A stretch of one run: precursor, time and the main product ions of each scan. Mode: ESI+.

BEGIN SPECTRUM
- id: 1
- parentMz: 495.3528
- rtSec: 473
> 81.0684 <48>
> 83.0845 <29>
> 89.0585 <130>
> 98.9859 <27>
> 101.0440 <26>
> 111.1134 <30>
> 133.0841 <253>
> 146.0899 <24>
> 168.1015 <24>
> 171.1372 <33>
> 175.1516 <42>
> 177.1130 <88>
> 178.1144 <71>
> 185.1811 <25>
> 190.1211 <35>
> 199.1288 <31>
> 199.1694 <33>
> 242.2882 <26>
> 267.2703 <33>
> 269.2775 <31>
> 281.1522 <27>
> 300.1152 <33>
> 311.1875 <33>
> 311.2939 <999>
> 312.2968 <342>
> 313.2958 <41>
> 362.2256 <24>
> 373.3958 <46>
> 393.3986 <25>
> 425.2945 <55>
> 448.2461 <25>
> 493.3510 <29>
END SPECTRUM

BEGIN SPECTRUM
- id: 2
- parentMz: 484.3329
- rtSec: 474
> 81.0674 <49>
> 82.0349 <45>
> 90.0644 <57>
> 95.0839 <200>
> 124.0844 <74>
> 133.0809 <108>
> 144.0752 <47>
> 165.1276 <57>
> 166.9783 <51>
> 172.0728 <45>
> 173.1580 <72>
> 177.1147 <68>
> 188.0992 <53>
> 202.1065 <64>
> 202.1363 <47>
> 210.1156 <130>
> 233.1812 <66>
> 267.2722 <276>
> 284.0949 <64>
> 293.1552 <47>
> 311.2952 <999>
> 312.2952 <257>
> 313.2890 <77>
> 314.3090 <47>
> 373.3233 <51>
> 377.2169 <47>
> 388.2380 <62>
> 417.3378 <62>
> 437.3349 <51>
> 441.2842 <62>
> 455.3278 <51>
> 481.2683 <91>
> 481.3658 <70>
> 482.3501 <47>
> 482.5606 <57>
END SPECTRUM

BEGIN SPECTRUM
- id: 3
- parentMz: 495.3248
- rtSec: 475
> 85.1023 <10>
> 86.1048 <10>
> 89.0585 <61>
> 98.9847 <28>
> 99.1124 <16>
> 99.9344 <10>
> 133.0843 <73>
> 143.1074 <10>
> 175.1003 <12>
> 177.1089 <46>
> 207.0363 <9>
> 210.1162 <19>
> 221.1316 <16>
> 232.1312 <17>
> 267.2693 <10>
> 302.0317 <10>
> 311.2930 <329>
> 312.2980 <115>
> 340.2094 <9>
> 351.1997 <9>
> 390.0223 <9>
> 399.3578 <9>
> 421.3680 <9>
> 435.3596 <10>
> 449.7882 <9>
> 482.3591 <10>
> 493.3524 <9>
> 493.5531 <11>
> 495.3235 <999>
END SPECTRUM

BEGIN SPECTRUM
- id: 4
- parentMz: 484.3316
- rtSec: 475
> 81.0697 <37>
> 89.0587 <89>
> 98.1023 <35>
> 98.9859 <30>
> 99.1160 <32>
> 109.0997 <32>
> 111.1173 <41>
> 115.0745 <42>
> 125.0903 <32>
> 133.0847 <129>
> 139.0980 <38>
> 144.0777 <35>
> 151.1460 <46>
> 173.1517 <90>
> 177.1154 <32>
> 177.1651 <38>
> 188.1019 <39>
> 189.1628 <31>
> 211.2516 <29>
> 233.1720 <31>
> 240.1449 <31>
> 250.2760 <60>
> 267.2670 <38>
> 311.2947 <999>
> 312.2946 <299>
> 313.2931 <86>
> 330.2411 <34>
> 340.2007 <29>
> 441.2643 <39>
> 466.2827 <28>
> 481.3404 <58>
> 481.3621 <64>
> 482.3521 <117>
> 482.4103 <53>
> 484.3300 <29>
END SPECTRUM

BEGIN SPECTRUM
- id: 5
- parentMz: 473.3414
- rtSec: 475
> 81.0682 <32>
> 85.0975 <53>
> 86.1038 <25>
> 89.0588 <211>
> 91.0757 <24>
> 98.9799 <31>
> 108.0844 <31>
> 109.0992 <25>
> 111.1152 <34>
> 115.0752 <25>
> 115.1123 <53>
> 131.0613 <26>
> 133.0836 <263>
> 141.0680 <27>
> 146.0928 <25>
> 173.1594 <33>
> 175.0930 <26>
> 177.1116 <148>
> 178.1141 <26>
> 189.1535 <38>
> 199.1146 <42>
> 219.0332 <44>
> 221.1461 <77>
> 233.1731 <25>
> 267.2609 <34>
> 289.1566 <25>
> 299.2626 <31>
> 307.1159 <61>
> 309.1848 <36>
> 311.2942 <999>
> 312.3003 <300>
> 324.3253 <48>
> 353.2113 <34>
> 363.1663 <30>
> 470.7993 <30>
> 471.3233 <62>
END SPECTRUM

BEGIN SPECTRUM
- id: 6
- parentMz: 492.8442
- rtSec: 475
> 83.0838 <36>
> 89.0575 <120>
> 98.0227 <58>
> 98.9854 <63>
> 109.1000 <29>
> 133.0838 <160>
> 135.0861 <31>
> 137.0112 <40>
> 155.0184 <49>
> 177.1096 <31>
> 180.1835 <27>
> 195.1000 <30>
> 199.1258 <48>
> 210.1172 <39>
> 210.9834 <30>
> 221.1441 <48>
> 243.1510 <54>
> 249.2527 <27>
> 265.1630 <29>
> 267.2619 <31>
> 271.1518 <36>
> 283.2634 <54>
> 311.2948 <999>
> 312.2972 <152>
> 331.8105 <45>
> 349.2846 <29>
> 355.3226 <27>
> 357.2615 <29>
> 436.2136 <36>
> 459.2528 <37>
> 473.2719 <27>
> 481.2578 <46>
> 491.2794 <30>
END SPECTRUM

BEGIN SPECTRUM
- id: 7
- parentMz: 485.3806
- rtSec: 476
> 87.0388 <8>
> 89.0566 <9>
> 95.0825 <15>
> 96.8839 <8>
> 109.1000 <10>
> 116.1154 <8>
> 123.1168 <12>
> 133.0868 <11>
> 139.1464 <9>
> 175.0931 <13>
> 175.1343 <19>
> 187.1306 <10>
> 188.0995 <10>
> 208.0972 <9>
> 208.1338 <9>
> 209.1391 <9>
> 210.1058 <13>
> 232.1283 <20>
> 267.1724 <12>
> 311.2914 <135>
> 312.2928 <33>
> 313.2640 <12>
> 351.3474 <8>
> 377.2171 <13>
> 384.1219 <9>
> 421.2369 <15>
> 432.1429 <9>
> 437.3466 <12>
> 445.3268 <13>
> 446.4470 <10>
> 482.3509 <22>
> 483.0855 <9>
> 483.3285 <43>
> 485.3824 <999>
END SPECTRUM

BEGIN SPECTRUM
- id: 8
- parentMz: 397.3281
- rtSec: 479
> 100.0749 <61>
> 109.0977 <67>
> 116.0701 <61>
> 149.1341 <67>
> 201.0783 <88>
> 205.0694 <85>
> 228.1511 <61>
> 295.8281 <91>
> 311.3015 <64>
> 340.7944 <85>
> 382.3714 <48>
> 397.3268 <999>
END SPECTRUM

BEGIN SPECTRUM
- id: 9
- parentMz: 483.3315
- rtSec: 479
> 118.0911 <50>
> 144.0806 <60>
> 162.1380 <48>
> 185.1764 <46>
> 194.0995 <36>
> 226.1480 <52>
> 228.2283 <52>
> 256.8168 <42>
> 272.0592 <64>
> 283.2753 <52>
> 284.1774 <72>
> 290.0676 <38>
> 311.3001 <122>
> 313.2744 <106>
> 334.0907 <44>
> 342.0066 <40>
> 435.3395 <40>
> 445.3228 <46>
> 480.3377 <52>
> 480.3720 <52>
> 480.5613 <68>
> 481.2580 <40>
> 481.3538 <187>
> 483.3287 <999>
END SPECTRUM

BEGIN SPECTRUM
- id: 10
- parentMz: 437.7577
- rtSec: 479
> 85.1032 <140>
> 95.0824 <34>
> 98.9830 <999>
> 99.0441 <34>
> 100.9440 <42>
> 100.9865 <117>
> 109.1001 <46>
> 113.1336 <48>
> 116.9931 <141>
> 125.9515 <46>
> 135.1140 <35>
> 170.9907 <44>
> 175.0549 <32>
> 182.9734 <53>
> 197.1339 <39>
> 203.9839 <44>
> 228.0228 <35>
> 267.2580 <30>
> 286.9818 <39>
> 311.2930 <67>
> 344.0879 <32>
> 420.3716 <44>
> 435.4057 <46>
END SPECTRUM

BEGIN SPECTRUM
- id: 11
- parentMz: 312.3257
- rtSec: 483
> 88.0743 <55>
> 110.0663 <15>
> 111.1117 <18>
> 113.0576 <16>
> 117.0373 <23>
> 145.0028 <16>
> 184.9072 <23>
> 214.2301 <21>
> 225.2060 <12>
> 244.1266 <21>
> 270.2768 <17>
> 271.2810 <16>
> 275.2025 <11>
> 293.0725 <10>
> 293.3073 <18>
> 294.2045 <24>
> 310.3065 <103>
> 312.3263 <999>
END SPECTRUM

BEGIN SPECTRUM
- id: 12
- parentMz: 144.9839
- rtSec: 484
> 103.9551 <23>
> 121.9652 <999>
> 122.9692 <23>
> 123.9637 <36>
> 131.9607 <441>
> 144.9816 <282>
END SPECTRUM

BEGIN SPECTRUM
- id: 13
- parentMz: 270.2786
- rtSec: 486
> 83.0618 <22>
> 83.0851 <55>
> 84.0794 <42>
> 85.0820 <27>
> 95.0810 <22>
> 223.8688 <16>
> 260.9520 <22>
> 270.2792 <999>
END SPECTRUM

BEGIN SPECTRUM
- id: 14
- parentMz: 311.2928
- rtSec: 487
> 83.0876 <17>
> 95.0872 <13>
> 97.1015 <22>
> 98.1023 <13>
> 111.0791 <14>
> 123.0783 <14>
> 125.0987 <11>
> 153.1606 <11>
> 202.8734 <16>
> 217.8755 <13>
> 226.9991 <33>
> 239.2364 <26>
> 249.1315 <16>
> 256.2679 <13>
> 270.2801 <24>
> 273.1832 <13>
> 274.0069 <14>
> 309.0070 <10>
> 309.1239 <10>
> 309.3160 <88>
> 311.2947 <999>
END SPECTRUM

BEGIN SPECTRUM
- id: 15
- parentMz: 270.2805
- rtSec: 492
> 84.0793 <48>
> 87.0801 <19>
> 95.0852 <38>
> 137.0873 <13>
> 145.0631 <21>
> 171.0818 <19>
> 176.0572 <24>
> 233.2196 <20>
> 252.2707 <16>
> 270.2793 <999>
END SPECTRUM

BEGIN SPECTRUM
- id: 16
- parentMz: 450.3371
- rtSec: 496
> 81.0747 <86>
> 98.9821 <175>
> 99.0772 <80>
> 109.1032 <77>
> 113.1356 <70>
> 157.1183 <89>
> 167.0685 <67>
> 184.1141 <175>
> 200.0966 <73>
> 217.1971 <73>
> 225.1619 <96>
> 228.1042 <169>
> 230.1346 <57>
> 238.1561 <99>
> 239.1479 <150>
> 275.1745 <96>
> 283.2647 <54>
> 346.7577 <51>
> 358.2802 <89>
> 404.3313 <121>
> 416.2773 <73>
> 424.3436 <61>
> 450.3410 <999>
END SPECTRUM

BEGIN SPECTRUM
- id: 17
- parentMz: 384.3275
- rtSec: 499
> 97.0992 <65>
> 109.1055 <104>
> 114.0901 <53>
> 192.1813 <53>
> 198.1827 <39>
> 209.0757 <72>
> 285.8129 <84>
> 323.1843 <70>
> 323.3257 <41>
> 338.3361 <337>
> 339.3434 <55>
> 382.3418 <43>
> 384.3268 <999>
END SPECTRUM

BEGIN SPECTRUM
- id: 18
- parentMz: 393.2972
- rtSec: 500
> 89.0590 <54>
> 110.1102 <102>
> 121.1036 <58>
> 133.0826 <42>
> 149.0183 <46>
> 149.1336 <36>
> 179.1567 <56>
> 191.1436 <62>
> 195.1175 <44>
> 239.1377 <44>
> 267.2685 <40>
> 281.1701 <80>
> 345.0180 <52>
> 347.7595 <46>
> 350.2693 <48>
> 373.3642 <54>
> 376.3166 <46>
> 391.1977 <46>
> 391.2990 <56>
> 393.2990 <999>
END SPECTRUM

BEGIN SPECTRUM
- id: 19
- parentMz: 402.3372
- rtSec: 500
> 122.0974 <56>
> 131.9600 <93>
> 134.0955 <75>
> 135.1032 <125>
> 136.1138 <59>
> 180.0992 <196>
> 181.1018 <103>
> 195.9923 <56>
> 202.0867 <90>
> 202.1218 <106>
> 242.1601 <68>
> 262.1851 <62>
> 270.0767 <56>
> 280.0699 <62>
> 305.2309 <90>
> 332.2518 <62>
> 356.3222 <81>
> 357.3589 <112>
> 361.2022 <65>
> 384.3281 <199>
> 385.3402 <146>
> 386.3669 <75>
> 399.2875 <84>
> 400.3123 <50>
> 402.3367 <999>
END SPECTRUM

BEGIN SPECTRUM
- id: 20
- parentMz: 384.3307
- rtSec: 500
> 81.0655 <47>
> 87.0439 <47>
> 88.0465 <36>
> 98.9841 <41>
> 108.0883 <39>
> 117.0761 <36>
> 125.0824 <28>
> 133.0845 <58>
> 138.0913 <38>
> 143.0841 <53>
> 167.1442 <36>
> 185.8910 <63>
> 191.1275 <44>
> 191.1853 <41>
> 194.0429 <25>
> 212.8727 <30>
> 238.0848 <41>
> 259.0836 <35>
> 288.3303 <33>
> 291.2682 <39>
> 322.3225 <50>
> 338.3264 <66>
> 338.3458 <71>
> 339.3495 <25>
> 348.9277 <47>
> 359.3268 <30>
> 360.7881 <36>
> 369.0913 <28>
> 382.3089 <31>
> 384.3277 <999>
END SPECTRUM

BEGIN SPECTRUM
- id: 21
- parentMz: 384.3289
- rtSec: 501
> 107.0863 <67>
> 118.0878 <32>
> 142.9309 <65>
> 156.1429 <34>
> 323.3221 <36>
> 331.8070 <43>
> 338.3328 <182>
> 339.3445 <40>
> 364.9927 <60>
> 368.2637 <52>
> 369.0735 <43>
> 382.4370 <40>
> 384.3282 <999>
END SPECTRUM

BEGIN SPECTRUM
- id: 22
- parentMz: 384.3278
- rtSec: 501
> 81.0698 <100>
> 97.0995 <40>
> 116.0586 <56>
> 118.0832 <40>
> 147.1177 <42>
> 169.0988 <58>
> 212.1375 <40>
> 237.0070 <63>
> 264.8195 <37>
> 291.2838 <32>
> 303.3029 <35>
> 304.8556 <33>
> 338.3445 <67>
> 339.3499 <39>
> 382.3125 <33>
> 382.4312 <72>
> 384.3301 <999>
END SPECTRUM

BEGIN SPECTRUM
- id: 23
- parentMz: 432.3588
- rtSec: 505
> 80.9735 <59>
> 85.0999 <36>
> 98.9836 <999>
> 116.9947 <53>
> 118.8431 <28>
> 119.0801 <28>
> 121.0684 <41>
> 137.0590 <33>
> 151.0720 <90>
> 152.0831 <26>
> 159.0793 <29>
> 162.0881 <25>
> 164.0831 <151>
> 164.1216 <46>
> 165.0923 <36>
> 165.1604 <46>
> 173.0920 <28>
> 189.0909 <140>
> 189.1205 <28>
> 191.1067 <375>
> 192.1130 <116>
> 203.1086 <30>
> 213.0041 <32>
> 227.1784 <37>
> 241.0370 <33>
> 267.1765 <62>
> 276.2074 <24>
> 283.2615 <42>
> 370.7898 <26>
> 400.3250 <22>
> 430.2422 <26>
> 430.5110 <28>
> 432.3588 <454>
END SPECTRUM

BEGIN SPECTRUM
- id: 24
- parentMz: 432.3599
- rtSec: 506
> 80.9722 <36>
> 90.9800 <40>
> 98.9834 <999>
> 113.1315 <34>
> 115.0736 <38>
> 116.9921 <52>
> 121.0600 <32>
> 134.0941 <56>
> 136.0821 <38>
> 137.0623 <58>
> 151.0690 <56>
> 151.1489 <44>
> 152.0838 <114>
> 164.0824 <274>
> 165.0889 <65>
> 175.0756 <61>
> 177.0912 <56>
> 180.0048 <36>
> 189.0874 <77>
> 190.0921 <48>
> 191.0593 <32>
> 191.1061 <628>
> 192.1118 <35>
> 203.1058 <114>
> 209.1143 <47>
> 214.9949 <40>
> 232.1387 <44>
> 259.1883 <36>
> 267.1676 <40>
> 283.1049 <54>
> 330.2758 <32>
> 414.3360 <86>
> 414.3681 <47>
> 416.2577 <32>
> 420.7930 <46>
> 432.3595 <380>
END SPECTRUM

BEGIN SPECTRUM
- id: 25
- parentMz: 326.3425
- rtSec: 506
> 126.9663 <246>
> 135.1218 <415>
> 186.2237 <399>
> 187.2290 <246>
> 199.1454 <261>
> 209.1077 <338>
> 239.2348 <369>
> 284.2993 <999>
> 285.2988 <968>
> 286.3079 <415>
> 291.0934 <353>
END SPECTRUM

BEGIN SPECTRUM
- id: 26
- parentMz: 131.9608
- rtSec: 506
> 86.0921 <109>
> 90.9349 <75>
> 121.9657 <999>
> 122.9736 <64>
> 131.9617 <240>
END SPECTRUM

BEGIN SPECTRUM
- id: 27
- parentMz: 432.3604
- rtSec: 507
> 85.1020 <34>
> 98.9828 <999>
> 109.1014 <38>
> 120.0920 <41>
> 121.0934 <25>
> 149.1236 <27>
> 152.0808 <64>
> 163.1135 <25>
> 164.0828 <192>
> 165.0820 <46>
> 165.9825 <24>
> 176.0887 <31>
> 189.0926 <92>
> 189.1298 <32>
> 191.1054 <421>
> 194.9927 <27>
> 221.8307 <31>
> 262.2091 <28>
> 267.1530 <29>
> 299.0684 <24>
> 311.2885 <31>
> 325.3097 <48>
> 326.3206 <47>
> 338.1143 <23>
> 344.7651 <24>
> 386.3449 <42>
> 396.3835 <28>
> 414.3410 <23>
> 415.3225 <33>
> 430.2877 <47>
> 430.3824 <47>
> 432.3586 <223>
END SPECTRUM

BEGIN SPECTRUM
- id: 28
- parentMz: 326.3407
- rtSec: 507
> 97.1003 <57>
> 111.1183 <62>
> 145.0986 <60>
> 165.0691 <55>
> 176.9858 <66>
> 201.1486 <53>
> 213.1120 <49>
> 252.0968 <57>
> 253.1605 <51>
> 266.2609 <53>
> 279.0722 <60>
> 284.2946 <338>
> 285.2920 <79>
> 310.1813 <38>
> 323.3541 <36>
> 326.3423 <999>
END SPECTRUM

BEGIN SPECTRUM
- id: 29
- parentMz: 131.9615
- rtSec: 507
> 86.0943 <125>
> 121.9343 <51>
> 121.9652 <999>
> 123.9707 <51>
> 131.9596 <519>
END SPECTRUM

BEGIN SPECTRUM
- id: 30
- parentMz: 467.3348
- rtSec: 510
> 85.0978 <33>
> 89.0575 <52>
> 108.0856 <70>
> 111.1177 <66>
> 135.1169 <66>
> 155.0095 <79>
> 212.2377 <54>
> 225.0396 <35>
> 242.2867 <70>
> 283.1745 <56>
> 302.8248 <58>
> 350.3366 <50>
> 369.3526 <37>
> 374.3813 <48>
> 402.3658 <37>
> 407.3494 <39>
> 418.3662 <33>
> 421.3514 <48>
> 449.4072 <50>
> 452.4058 <33>
> 464.2853 <50>
> 465.1891 <77>
> 465.3507 <37>
> 467.3381 <999>
END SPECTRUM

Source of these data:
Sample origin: Homo sapiens
Mass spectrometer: maXis
Preparation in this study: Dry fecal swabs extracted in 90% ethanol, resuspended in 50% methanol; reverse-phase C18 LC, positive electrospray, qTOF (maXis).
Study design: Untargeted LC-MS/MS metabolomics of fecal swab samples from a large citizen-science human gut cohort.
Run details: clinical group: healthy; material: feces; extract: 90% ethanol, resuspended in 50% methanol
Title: AmericanGut3K dataset
